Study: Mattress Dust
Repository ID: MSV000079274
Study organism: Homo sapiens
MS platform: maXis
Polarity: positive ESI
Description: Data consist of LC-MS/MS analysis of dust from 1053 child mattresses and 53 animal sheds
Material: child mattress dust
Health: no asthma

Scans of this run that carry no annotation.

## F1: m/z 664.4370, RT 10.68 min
Ion m/z | 133.0891 | 144.0773 | 177.1126 | 221.1349 | 311.2961 | 312.3007 | 661.4755 | 662.4786 | 664.4373
Height | 34 | 40 | 41 | 20 | 183 | 37 | 53 | 39 | 1000

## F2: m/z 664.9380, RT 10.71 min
Ion m/z | 311.2935 | 312.2948 | 661.4724 | 662.4814 | 664.9367
Height | 315 | 71 | 81 | 60 | 1000

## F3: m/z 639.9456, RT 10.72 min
Ion m/z | 133.0889 | 144.0763 | 166.0900 | 177.1125 | 210.1189 | 221.1376 | 283.2665 | 333.1870
Height | 482 | 1000 | 825 | 782 | 382 | 568 | 543 | 682

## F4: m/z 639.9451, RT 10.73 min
Ion m/z | 133.0846 | 144.0759 | 166.0931 | 177.1148 | 311.2994 | 377.2150
Height | 1000 | 778 | 505 | 376 | 409 | 527

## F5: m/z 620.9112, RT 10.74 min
Ion m/z | 133.0867 | 144.0767 | 177.1128 | 283.2647 | 540.0051 | 620.9122
Height | 51 | 53 | 85 | 47 | 47 | 1000

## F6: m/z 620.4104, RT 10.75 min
Ion m/z | 133.0881 | 144.0757 | 166.0886 | 441.3535 | 617.4307 | 620.4115
Height | 35 | 23 | 28 | 35 | 25 | 1000

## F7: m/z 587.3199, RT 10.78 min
Ion m/z | 142.9397 | 467.3680 | 468.3705 | 587.3193
Height | 35 | 95 | 30 | 1000

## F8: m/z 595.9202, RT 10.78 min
Ion m/z | 133.0859 | 144.0773 | 166.0923 | 177.1104 | 188.0988 | 377.2167
Height | 981 | 1000 | 756 | 481 | 560 | 542

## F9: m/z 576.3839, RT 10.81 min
Ion m/z | 133.0872 | 134.0880 | 144.0769 | 166.0914 | 177.1127 | 188.1043 | 576.3840
Height | 36 | 35 | 76 | 39 | 49 | 34 | 1000

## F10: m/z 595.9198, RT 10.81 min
Ion m/z | 133.0869 | 144.0797 | 166.0865 | 177.1098 | 569.3101
Height | 1000 | 887 | 672 | 769 | 564

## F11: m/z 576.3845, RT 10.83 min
Ion m/z | 133.0863 | 144.0778 | 166.0896 | 177.1102 | 576.3839
Height | 41 | 40 | 46 | 24 | 1000

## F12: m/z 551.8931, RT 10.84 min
Ion m/z | 133.0855 | 166.0916 | 177.1156
Height | 694 | 733 | 1000

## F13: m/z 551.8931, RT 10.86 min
Ion m/z | 133.0868 | 144.0753 | 177.1137 | 298.3480 | 333.1880 | 421.2436 | 525.2951
Height | 827 | 823 | 1000 | 603 | 995 | 557 | 785

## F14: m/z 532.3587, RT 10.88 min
Ion m/z | 115.9626 | 133.0855 | 166.0934 | 213.9340 | 377.2072 | 395.2197 | 525.2803 | 532.3584
Height | 49 | 52 | 32 | 44 | 32 | 63 | 31 | 1000

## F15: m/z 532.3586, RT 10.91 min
Ion m/z | 142.9387 | 144.0775 | 177.1133 | 532.3582
Height | 45 | 58 | 58 | 1000

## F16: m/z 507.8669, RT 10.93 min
Ion m/z | 144.0744 | 377.2140
Height | 1000 | 655

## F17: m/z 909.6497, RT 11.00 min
Ion m/z | 413.2684 | 909.6472
Height | 52 | 1000

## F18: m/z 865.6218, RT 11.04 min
Ion m/z | 865.6214
Height | 1000

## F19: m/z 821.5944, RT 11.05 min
Ion m/z | 821.5953
Height | 1000

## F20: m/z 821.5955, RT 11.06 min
Ion m/z | 133.0868 | 821.5954
Height | 13 | 1000

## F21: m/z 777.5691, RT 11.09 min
Ion m/z | 777.5684
Height | 1000

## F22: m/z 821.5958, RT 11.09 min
Ion m/z | 821.5958
Height | 1000

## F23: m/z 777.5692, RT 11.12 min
Ion m/z | 184.0764 | 777.5701
Height | 24 | 1000

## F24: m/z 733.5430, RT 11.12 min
Ion m/z | 731.5206 | 733.5432
Height | 27 | 1000

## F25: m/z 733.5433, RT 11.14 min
Ion m/z | 731.5307 | 733.5419
Height | 11 | 1000

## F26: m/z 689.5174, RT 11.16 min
Ion m/z | 687.5017 | 689.5170
Height | 25 | 1000

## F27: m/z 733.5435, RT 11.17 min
Ion m/z | 595.4767 | 733.5419
Height | 40 | 1000

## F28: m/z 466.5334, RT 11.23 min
Ion m/z | 464.2044 | 466.5349
Height | 53 | 1000

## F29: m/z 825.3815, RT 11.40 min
Ion m/z | 149.0242 | 150.0282 | 207.0660 | 208.0695 | 209.0719 | 319.1902 | 320.1929 | 359.1821 | 507.1950 | 547.2307 | 713.2564 | 825.3812
Height | 282 | 60 | 871 | 116 | 36 | 204 | 54 | 46 | 81 | 35 | 55 | 1000

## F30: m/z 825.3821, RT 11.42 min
Ion m/z | 149.0245 | 207.0663 | 208.0686 | 319.1905 | 320.1950 | 507.1972 | 547.2276 | 713.2592 | 825.3815
Height | 342 | 937 | 120 | 269 | 52 | 93 | 72 | 41 | 1000

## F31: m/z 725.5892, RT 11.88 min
Ion m/z | 283.2683 | 725.5876
Height | 33 | 1000

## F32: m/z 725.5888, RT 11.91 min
Ion m/z | 283.2598 | 725.5897
Height | 40 | 1000

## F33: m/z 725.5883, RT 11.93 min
Ion m/z | 725.5895
Height | 1000

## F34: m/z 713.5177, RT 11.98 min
Ion m/z | 227.2041 | 713.5165
Height | 53 | 1000

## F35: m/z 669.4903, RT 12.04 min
Ion m/z | 309.2825 | 311.2954 | 666.5735 | 669.4911
Height | 60 | 96 | 100 | 1000

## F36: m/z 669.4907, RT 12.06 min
Ion m/z | 283.2622 | 311.2942 | 312.2999 | 326.3002 | 666.5719 | 669.4936
Height | 51 | 54 | 51 | 44 | 44 | 1000

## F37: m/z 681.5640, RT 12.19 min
Ion m/z | 680.5135 | 681.0190 | 681.5649
Height | 55 | 45 | 1000

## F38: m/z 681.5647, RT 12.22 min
Ion m/z | 679.5525 | 681.5638
Height | 20 | 1000

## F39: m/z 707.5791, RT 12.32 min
Ion m/z | 310.2798 | 707.5776
Height | 19 | 1000

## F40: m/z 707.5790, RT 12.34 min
Ion m/z | 310.2821 | 707.5792
Height | 16 | 1000

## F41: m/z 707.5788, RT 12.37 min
Ion m/z | 311.2944 | 707.5789
Height | 15 | 1000

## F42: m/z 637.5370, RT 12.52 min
Ion m/z | 637.5375
Height | 1000

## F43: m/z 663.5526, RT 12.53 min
Ion m/z | 662.4501 | 663.4673 | 663.5521
Height | 37 | 35 | 1000

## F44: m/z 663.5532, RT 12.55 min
Ion m/z | 310.2866 | 663.5521
Height | 21 | 1000

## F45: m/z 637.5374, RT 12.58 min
Ion m/z | 636.4353 | 637.5382
Height | 13 | 1000

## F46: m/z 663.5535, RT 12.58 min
Ion m/z | 663.4706 | 663.5524
Height | 18 | 1000

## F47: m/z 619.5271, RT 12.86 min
Ion m/z | 618.6301 | 619.5267 | 619.6452
Height | 87 | 1000 | 42

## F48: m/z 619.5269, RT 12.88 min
Ion m/z | 618.6296 | 619.5265 | 619.6318
Height | 104 | 1000 | 40

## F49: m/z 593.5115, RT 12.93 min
Ion m/z | 309.3286 | 593.5099
Height | 22 | 1000

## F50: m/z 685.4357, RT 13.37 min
Ion m/z | 685.4359
Height | 1000

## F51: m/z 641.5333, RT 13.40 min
Ion m/z | 283.2617 | 639.5130 | 641.5329
Height | 46 | 58 | 1000

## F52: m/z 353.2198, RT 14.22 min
Ion m/z | 124.0864 | 148.0876 | 149.0872 | 189.1155 | 230.1405 | 231.1414 | 254.1408 | 270.0626 | 271.1639
Height | 168 | 516 | 76 | 49 | 1000 | 80 | 80 | 87 | 47
